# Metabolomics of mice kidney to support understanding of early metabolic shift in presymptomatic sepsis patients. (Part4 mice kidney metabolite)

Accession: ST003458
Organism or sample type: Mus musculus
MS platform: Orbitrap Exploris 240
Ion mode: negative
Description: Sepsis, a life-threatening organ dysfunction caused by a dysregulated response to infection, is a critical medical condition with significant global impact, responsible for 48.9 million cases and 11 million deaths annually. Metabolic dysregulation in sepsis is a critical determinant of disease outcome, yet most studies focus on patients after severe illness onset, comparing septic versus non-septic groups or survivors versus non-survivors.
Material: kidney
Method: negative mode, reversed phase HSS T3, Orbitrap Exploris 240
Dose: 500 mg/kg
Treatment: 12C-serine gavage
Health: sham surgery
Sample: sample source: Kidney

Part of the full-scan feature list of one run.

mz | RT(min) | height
873.450 | 6.72 | 6.1e4
404.192 | 6.73 | 2.9e5
415.220 | 6.73 | 1.9e5
685.390 | 6.73 | 1.9e5
405.251 | 6.73 | 1.5e5
529.212 | 6.73 | 1.5e5
518.335 | 6.73 | 1.3e5
676.296 | 6.73 | 9.4e4
364.188 | 6.75 | 3.6e5
350.172 | 6.75 | 3.5e5
371.230 | 6.75 | 3.4e5
259.130 | 6.75 | 2.7e5
797.416 | 6.75 | 1.5e5
225.008 | 6.75 | 1.5e5
642.282 | 6.75 | 1.3e5
384.156 | 6.75 | 8.8e4
478.181 | 6.75 | 7.2e4
753.357 | 6.75 | 7.1e4
414.215 | 6.75 | 5.9e4
594.330 | 6.75 | 5.2e4
334.177 | 6.76 | 2.5e5
492.197 | 6.76 | 2.1e5
414.180 | 6.76 | 2.0e5
401.241 | 6.76 | 1.3e5
424.209 | 6.76 | 1.2e5
207.012 | 6.76 | 9.2e4
378.203 | 6.76 | 9.0e4
158.082 | 6.76 | 8.5e4
486.257 | 6.76 | 7.9e4
452.238 | 6.76 | 7.5e4
604.298 | 6.76 | 6.9e4
573.327 | 6.76 | 6.9e4
320.162 | 6.76 | 6.5e4
384.250 | 6.76 | 6.4e4
732.842 | 6.76 | 6.3e4
592.372 | 6.76 | 5.2e4
687.351 | 6.77 | 2.2e5
377.081 | 6.77 | 1.8e5
521.299 | 6.77 | 1.4e5
656.367 | 6.77 | 1.3e5
478.211 | 6.77 | 1.0e5
403.200 | 6.77 | 9.9e4
372.214 | 6.77 | 9.9e4
537.187 | 6.77 | 8.2e4
598.300 | 6.77 | 7.8e4
615.203 | 6.77 | 5.8e4
445.068 | 6.77 | 5.4e4
418.084 | 6.77 | 5.3e4
129.936 | 6.78 | 3.9e5
628.245 | 6.78 | 2.8e5
550.229 | 6.78 | 2.5e5
391.149 | 6.78 | 2.4e5
412.049 | 6.78 | 2.4e5
685.426 | 6.78 | 2.1e5
612.337 | 6.78 | 2.0e5
345.143 | 6.78 | 1.4e5
560.258 | 6.78 | 1.4e5
600.232 | 6.78 | 1.4e5
389.186 | 6.78 | 1.3e5
474.186 | 6.78 | 1.3e5
479.215 | 6.78 | 9.7e4
307.130 | 6.78 | 9.1e4
577.247 | 6.78 | 9.1e4
552.225 | 6.78 | 7.0e4
168.989 | 6.78 | 5.6e4
372.178 | 6.78 | 5.6e4
533.223 | 6.79 | 1.8e5
159.066 | 6.79 | 1.5e5
677.425 | 6.79 | 1.3e5
455.207 | 6.79 | 1.2e5
115.076 | 6.79 | 1.2e5
465.235 | 6.79 | 1.0e5
500.237 | 6.79 | 8.7e4
333.008 | 6.79 | 8.1e4
549.215 | 6.79 | 7.3e4
532.244 | 6.79 | 7.2e4
692.374 | 6.79 | 6.5e4
419.230 | 6.79 | 6.2e4
462.257 | 6.80 | 3.0e5
314.172 | 6.80 | 2.8e5
780.888 | 6.80 | 1.8e5
344.219 | 6.80 | 1.4e5
496.314 | 6.80 | 9.6e4
835.468 | 6.80 | 8.8e4
903.469 | 6.80 | 7.7e4
603.281 | 6.80 | 7.5e4
179.035 | 6.80 | 6.9e4
762.397 | 6.80 | 6.6e4
648.336 | 6.80 | 6.5e4
391.220 | 6.81 | 3.6e5
728.493 | 6.81 | 2.5e5
540.771 | 6.81 | 1.3e5
458.244 | 6.81 | 1.1e5
506.212 | 6.81 | 9.4e4
465.185 | 6.81 | 9.0e4
396.212 | 6.81 | 8.3e4
483.241 | 6.81 | 5.9e4
392.219 | 6.82 | 3.2e5
544.263 | 6.82 | 1.6e5
378.167 | 6.82 | 1.6e5
